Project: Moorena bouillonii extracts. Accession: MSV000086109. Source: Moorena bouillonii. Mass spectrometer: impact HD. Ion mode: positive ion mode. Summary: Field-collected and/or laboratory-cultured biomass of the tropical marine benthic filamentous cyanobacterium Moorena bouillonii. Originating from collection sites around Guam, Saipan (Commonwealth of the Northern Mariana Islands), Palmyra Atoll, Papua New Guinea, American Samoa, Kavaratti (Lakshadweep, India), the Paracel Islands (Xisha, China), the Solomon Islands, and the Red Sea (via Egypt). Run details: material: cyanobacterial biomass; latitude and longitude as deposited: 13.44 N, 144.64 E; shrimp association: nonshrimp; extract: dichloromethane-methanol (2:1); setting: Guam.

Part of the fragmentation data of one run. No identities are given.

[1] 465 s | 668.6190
strong (>30%): 283.2509 311.2837 666.6536 668.6230
medium (5-30%): 105.0401 284.2560 309.2702 312.2874 650.5468 665.4821 665.5281 665.5634 665.6148 666.5360 666.5999
weak (<5%): 97.0729 101.0420 148.0900 158.0940 164.0868 285.2494 359.2121 373.2299 503.4399 585.5630 636.5714 653.6349 666.4276

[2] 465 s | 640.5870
strong (>30%): 283.2514 311.2834 638.5477 640.5886
medium (5-30%): 97.0721 130.0978 230.1974 255.2184 284.2519 312.2857 324.3159 380.3835 517.4628 622.5771 624.5812 625.5885 637.4811 637.5305 637.6028 638.4929
weak (<5%): 148.0887 244.1777 256.2192 398.3484 475.4106 538.3894 588.6116 637.4086

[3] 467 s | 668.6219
strong (>30%): 283.2509 311.2834 666.6500 668.6235
medium (5-30%): 97.0734 116.0239 148.0905 284.2553 312.2869 380.3789 430.3145 650.5507 665.4918 665.5370 665.6218 666.5230 666.6056
weak (<5%): 105.0424 147.0929 163.0538 285.2571 373.2308 391.2397 503.4350 517.4916 518.4996 638.4540 651.5634

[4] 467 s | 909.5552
strong (>30%): 631.2544 632.2567 909.5514
medium (5-30%): 537.2242 538.2321 539.2554 540.2575 555.2389 556.2385 581.2163 582.2236 587.2601 613.2435 614.2494 625.2694 626.2645 627.2668 628.2716 629.2804 633.2615 635.2838 887.5577 905.5698 906.5612 907.5455
weak (<5%): 567.2487 578.2506 629.2324

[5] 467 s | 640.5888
strong (>30%): 255.2182 283.2505 311.2868 638.5487 640.5960
medium (5-30%): 105.0403 130.0953 135.0914 148.0903 284.2566 285.2552 310.3362 312.2885 322.3000 324.3161 356.2878 362.3686 364.3849 382.2331 517.4611 588.6135 624.5850 625.5919 637.5557 637.6149
weak (<5%): 139.1234 607.5549 623.5761

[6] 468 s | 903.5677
strong (>30%): 625.2657 626.2684 903.5679
medium (5-30%): 503.2418 521.2571 537.2472 538.2540 539.2583 565.2452 566.2432 581.2772 591.2623 592.2596 606.2438 607.2529 608.2567 622.2786 623.2854 624.2698 627.2616 631.2504 885.5505 886.5644 901.5864
weak (<5%): 504.2451 609.2657 663.2869 887.5604

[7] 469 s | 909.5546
strong (>30%): 631.2533 632.2571 909.5513
medium (5-30%): 537.2236 538.2433 555.2371 556.2400 577.2412 581.2161 587.2644 588.2723 613.2377 614.2471 626.2681 627.2690 628.2470 633.2611 635.2874 905.5804 906.5676 907.5501 907.6439
weak (<5%): 539.2465 566.2430 578.2486 599.2247 609.2603 615.2584

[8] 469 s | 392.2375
strong (>30%): 167.9723
medium (5-30%): 168.9745 169.9683 390.3093 392.2401

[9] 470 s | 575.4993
strong (>30%): 572.6032 575.5005
medium (5-30%): 308.0205 310.0182 311.0183 506.2442 535.2668 573.4888 573.6030
weak (<5%): 81.0384 109.0747 114.1003 294.0027 295.9958 306.1358 309.0172 346.3425 378.0999 380.0945 485.3991 489.4954 503.4539 504.2468 505.2455 507.2443 536.2772 572.4680 573.4103

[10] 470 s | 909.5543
strong (>30%): 631.2531 632.2592 909.5516
medium (5-30%): 537.2250 538.2422 555.2377 556.2484 581.2217 582.2236 587.2618 588.2661 613.2419 614.2507 626.2733 633.2517 635.2913 905.5806
weak (<5%): 511.2361 557.2478 571.2471 609.4579 625.2584 627.2470 629.2737 630.2608 634.2748 906.5443 907.5617

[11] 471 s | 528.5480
strong (>30%): 528.5483
medium (5-30%): 264.0685 526.5327
weak (<5%): 151.1235 162.0704 250.0513 253.1387 253.1816 265.0713 266.0629 316.1379 334.1454 335.1512 458.4686 460.2914 525.3405 525.4291 525.4990 526.4247

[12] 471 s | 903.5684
strong (>30%): 538.2505 591.2610 592.2668 623.2854 625.2657 626.2696 901.5816 903.5660
medium (5-30%): 503.2428 531.2441 537.2476 539.2562 563.2559 565.2410 566.2483 567.2212 581.2742 607.2587 609.2617 622.2740 622.3001 624.2831 627.2362 627.2822 631.2451 885.5594 886.5590 900.6302

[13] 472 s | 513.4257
strong (>30%): 513.4246
medium (5-30%): 256.2521 283.2505 510.4893 511.4749
weak (<5%): 95.0556 123.0140 151.0511 248.1536 255.1045 510.4007 511.2068 511.4224

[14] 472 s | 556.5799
strong (>30%): 556.5799
medium (5-30%): 554.4844 554.5675
weak (<5%): 105.0404 123.0134 173.1123 236.1255 237.2052 301.1964 311.2859 460.3712 486.5027 501.3830 515.3951 553.3594 553.4791 553.5100 554.3564 554.4410

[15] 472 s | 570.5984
strong (>30%): 570.5961
medium (5-30%): 308.0185 568.4925 568.5823
weak (<5%): 105.0428 109.0733 128.0813 135.0944 147.0948 173.1104 279.1475 283.2473 284.2800 289.1766 293.2215 313.2633 317.2242 346.3411 378.1042 485.4162 500.5100 502.4951 504.2446 567.3019 567.4247 567.4877 567.5685 568.4094

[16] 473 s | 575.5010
strong (>30%): 572.5786 572.6010 573.6112 575.5008
medium (5-30%): 295.9999 308.0181 309.0194 310.0158 504.2448 506.2398 535.2737 572.4924 573.4895
weak (<5%): 97.0710 105.0421 114.1008 131.0593 289.2785 294.0004 296.3183 310.3366 311.0179 346.3342 347.3430 362.0933 378.0915 380.0975 502.5024

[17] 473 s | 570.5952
strong (>30%): 570.5961
medium (5-30%): 308.0172 568.4970 568.5776
weak (<5%): 109.0740 121.0402 123.0894 284.2797 294.0047 309.0205 311.2790 348.7610 378.0953 476.3551 483.3879 487.4777 500.5093 502.4961 504.2407 567.4135 567.4780 567.5486 568.3531 568.4075

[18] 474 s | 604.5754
strong (>30%): 604.5734
medium (5-30%): 234.1310 317.3121 322.3028 515.5159 601.5030 601.5541 601.6216 602.5826 602.6242
weak (<5%): 81.0369 97.0724 105.0410 114.1005 125.1079 135.0926 162.0703 289.2856 319.2902 324.3137 373.3188 392.3509 487.5108 516.5125 584.5751 588.5694 602.4207 602.4799

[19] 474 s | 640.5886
strong (>30%): 283.2525 311.2838 638.5419 640.5875
medium (5-30%): 105.0420 255.2157 256.2238 284.2547 312.2852 322.3023 324.3194 330.3085 364.3860 517.4557 624.5807 625.5764 637.5365
weak (<5%): 201.1454 244.1835 284.1976 285.2596 296.3194 356.2872 362.3704 370.3622 475.4166 515.5197 637.4105

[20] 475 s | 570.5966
strong (>30%): 570.5960
medium (5-30%): 308.0179 568.4851 568.5747
weak (<5%): 105.0387 116.0300 123.0157 147.0960 163.0910 177.1406 231.0939 295.1780 309.0245 310.3061 346.3379 347.3336 378.1017 500.4935 502.4405 502.4958 504.2469 567.4800 567.5469 568.4138

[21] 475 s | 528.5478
strong (>30%): 528.5497
medium (5-30%): 264.0654 526.5222
weak (<5%): 105.0432 163.0621 195.0825 237.0958 250.0489 251.1227 255.2214 265.0722 266.0655 283.2501 334.1470 335.1450 458.4735 460.2971 525.2984 525.3644 525.4310 525.4833 526.4125 526.4554

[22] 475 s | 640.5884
strong (>30%): 283.2520 638.5479
medium (5-30%): 105.0429 255.2173 256.2216 284.2551 288.1810 311.2827 322.2971 324.3126 364.3853 380.3800 588.6072 622.5709 624.5847 637.4891 637.5365 637.6036 638.4696
weak (<5%): 130.0965 282.2626 355.2884 356.2885 382.2272 517.4590 518.4615 608.5771 637.4468

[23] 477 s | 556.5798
strong (>30%): 556.5808
medium (5-30%): 554.4835 554.5647
weak (<5%): 123.0145 486.5041 519.4753 553.4917 553.5385 554.3048

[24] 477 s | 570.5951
strong (>30%): 570.5959
medium (5-30%): 308.0177 568.4899 568.5793
weak (<5%): 99.0875 162.0713 223.0818 251.0748 253.1528 309.0248 311.2866 378.0952 483.3839 484.3980 500.5081 502.4602 502.4965 504.2488 567.4164 567.4794 567.5601

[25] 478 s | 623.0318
strong (>30%): 477.9857 540.0055 623.0319
medium (5-30%): 289.9299 331.9447 393.9636 413.9710 415.9701 455.9832 457.9774 475.9930 541.0058 553.3188 558.0157 619.5775 620.5280 620.6066 621.5098
weak (<5%): 269.9239 283.2541 351.9545 353.9508 416.9633 478.9797

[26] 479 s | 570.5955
strong (>30%): 570.5967
medium (5-30%): 308.0168 568.5038 568.5741
weak (<5%): 123.0144 147.0961 156.0813 293.9951 309.0184 346.3350 501.5224 502.4921 503.5175 504.2384 552.4005 567.4824 567.5592 568.3693 568.4360

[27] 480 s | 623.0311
strong (>30%): 540.0041 623.0312
medium (5-30%): 269.9225 289.9294 331.9446 351.9496 393.9629 395.9609 413.9719 415.9693 455.9846 475.9898 477.9852 541.0032 558.0149 619.5884 620.6064 621.5046
weak (<5%): 125.9665 290.9194 291.9244 478.9837

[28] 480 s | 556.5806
strong (>30%): 556.5798
medium (5-30%): 554.5644
weak (<5%): 149.1080 195.0787 235.1144 355.2124 553.4681 553.5269 554.4589

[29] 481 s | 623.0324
strong (>30%): 540.0046 620.6093 623.0317
medium (5-30%): 125.9655 269.9241 283.2507 289.9317 331.9458 351.9536 373.9568 393.9648 413.9732 415.9666 455.9819 457.9853 475.9902 477.9883 478.9859 541.0086 558.0153 619.5930 621.5174
weak (<5%): 291.9237 333.9436 353.9453

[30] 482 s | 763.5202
strong (>30%): 101.0417
medium (5-30%): 102.0992 641.6259 760.6987 761.6042 761.6994
weak (<5%): 98.0391 102.0460 105.0400 222.1356 441.2823 551.3322 643.5703 759.7619 760.4658

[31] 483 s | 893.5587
strong (>30%): 539.2400 540.2435
medium (5-30%): 541.2478 610.2717 611.2766 615.2575 616.2618 893.5638
weak (<5%): 538.2313 583.2320 609.2700 612.2812 614.2469 889.5775 890.5789

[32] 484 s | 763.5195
strong (>30%): 101.0424
medium (5-30%): 102.0436 102.0997 641.6278 760.5772 760.6995 761.5936 761.7111
weak (<5%): 98.0419 105.0405 419.3690 760.5305 761.5051

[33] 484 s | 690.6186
strong (>30%): 688.6178 690.6183
weak (<5%): 169.0442 225.1114 406.3182 600.5266 601.5293 618.5378 687.4441

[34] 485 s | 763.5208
strong (>30%): 101.0422
medium (5-30%): 102.0453 102.0991 760.6146 760.6943 760.7408 761.5670 761.7056
weak (<5%): 98.0452 104.0359 643.5656 760.5359

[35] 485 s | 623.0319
strong (>30%): 477.9857 540.0035 623.0322
medium (5-30%): 331.9440 351.9476 393.9640 413.9689 415.9664 455.9831 457.9781 475.9882 541.0058 558.0205 619.5849 620.5756 620.6105 621.5049
weak (<5%): 245.9229 269.9283 283.2500 287.9345 289.9286 290.9128 311.9366 353.9455 395.9621 478.9829

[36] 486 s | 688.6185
strong (>30%): 685.4367 686.4404 688.6177
weak (<5%): 155.0278 168.0369 169.0446 225.1113 330.3056 378.2874 406.3192 420.3317 422.3474 600.5272 601.5303 602.5271 618.5378 619.5400 620.5392 685.6740 686.6006 686.6757

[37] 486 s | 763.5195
strong (>30%): 101.0418
medium (5-30%): 98.0421 102.0997 760.7076 761.6069 761.7025
weak (<5%): 102.0444 105.0401 165.1094 515.2368 551.3317 760.5839

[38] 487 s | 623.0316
strong (>30%): 477.9854 540.0029 620.6042 623.0308
medium (5-30%): 289.9332 290.9173 331.9412 393.9631 413.9765 415.9626 455.9819 457.9752 475.9903 541.0087 558.0157 619.5977 621.5035
weak (<5%): 269.9219 289.9971 353.9508 373.9546 620.4669

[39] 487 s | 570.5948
strong (>30%): 570.5948
medium (5-30%): 308.0156 504.2452 568.5795
weak (<5%): 90.0630 105.0403 107.0589 173.1045 263.1566 346.3479 378.0996 502.4952 567.5036 567.5561 568.4854 568.5146

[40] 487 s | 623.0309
strong (>30%): 477.9858 540.0040 623.0292
medium (5-30%): 283.2558 289.9293 291.9273 331.9434 351.9469 393.9624 413.9699 415.9679 455.9814 457.9776 475.9903 541.0035 558.0153 619.5831 620.5801 620.6076
weak (<5%): 287.9319 329.9456 353.9493 373.9565 411.9748 478.9765 621.4247

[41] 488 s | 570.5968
strong (>30%): 570.5942
medium (5-30%): 308.0154 568.4971 568.5784
weak (<5%): 145.0800 237.0907 263.1629 293.9996 309.0167 346.3371 347.3412 378.0974 483.3888 489.4531 502.4908 504.2476 567.4975 567.5630 568.4061

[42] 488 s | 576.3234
strong (>30%): 308.0172 310.0153 573.6042 574.3242 574.6047 576.3221
medium (5-30%): 105.0413 114.1009 295.9992 309.0189 311.0179 362.0851 378.1021 380.0996 504.2426 505.2479 506.2481 507.2388 535.2634 574.3943 574.4951 574.5482
weak (<5%): 229.0976 296.3215 360.0893 572.5323 572.6106 574.4423

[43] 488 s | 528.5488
strong (>30%): 528.5480
medium (5-30%): 264.0647 460.2930 526.5271
weak (<5%): 181.0654 265.0667 334.1578 339.1290 458.4659 462.2861 525.4665 526.4746

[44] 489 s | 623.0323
strong (>30%): 540.0035 558.0147 620.6085 623.0309
medium (5-30%): 289.9354 331.9443 351.9519 393.9605 413.9721 415.9692 455.9837 475.9915 477.9865 501.5040 541.0125 559.0162 619.5867 620.5284
weak (<5%): 105.0430 245.9259 269.9240 290.9164 329.9501 333.9362 457.9867 478.9839 494.0003

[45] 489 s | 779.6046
strong (>30%): 565.4064 779.6003
medium (5-30%): 199.0406 367.3498 566.4109 776.6564 776.7327 777.5955 777.6765
weak (<5%): 121.0761 237.1672 413.2466 414.2471 447.3812 567.4114 594.7828 608.2769 655.6398 656.6434 775.7183 776.5432 777.7426

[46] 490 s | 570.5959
strong (>30%): 570.5957
medium (5-30%): 308.0189 568.5757
weak (<5%): 90.0607 121.0739 195.0788 263.1635 274.1649 289.1693 346.3468 502.5074 504.2386 567.4853 567.5527 568.3211 568.4913

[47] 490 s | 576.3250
strong (>30%): 308.0180 310.0152 573.5795 574.3235 574.5880 576.3232
medium (5-30%): 114.1006 195.0775 296.0001 309.0202 311.0186 360.0896 378.0996 379.1100 380.0960 504.2457 505.2455 506.2449 507.2467 535.2632 572.5762 573.4341
weak (<5%): 205.0640 294.0010 305.9969 503.5078 536.2627 574.4416

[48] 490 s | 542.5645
strong (>30%): 542.5634
weak (<5%): 95.0557 237.0927 311.2811 472.4848 474.4542 502.4734 539.5323 540.4334 540.5026 540.5419

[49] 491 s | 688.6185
strong (>30%): 688.6188
weak (<5%): 154.0194 155.0276 168.0362 169.0446 182.0532 210.0869 225.1117 330.3051 350.2518 352.2639 378.2877 406.3177 407.3199 420.3336 422.3502 600.5286 601.5297 602.5259 618.5366 619.5405 620.5369 685.4383 685.5914 685.6683 686.4446 686.6033 686.6718

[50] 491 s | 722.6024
strong (>30%): 722.6020
medium (5-30%): 105.0415 600.5259
weak (<5%): 104.0339 106.0448 155.0251 259.0984 311.2820 350.2526 350.3683 440.3025 456.3305 601.5300 602.5256 603.5277 618.5408 685.4359 686.4320 719.5635 719.6180 719.6636 719.7150 720.5922 720.6648

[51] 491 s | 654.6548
strong (>30%): 654.6555
medium (5-30%): 283.2509 651.5002 652.5594 652.6360
weak (<5%): 90.0606 105.0415 121.0616 134.0708 269.2341 284.2534 311.2853 312.2845 318.3060 331.3160 338.3314 344.3210 370.3241 372.3543 386.3727 398.3589 566.5602 585.5678 602.6266 638.6040 651.5932 652.3627 652.4901
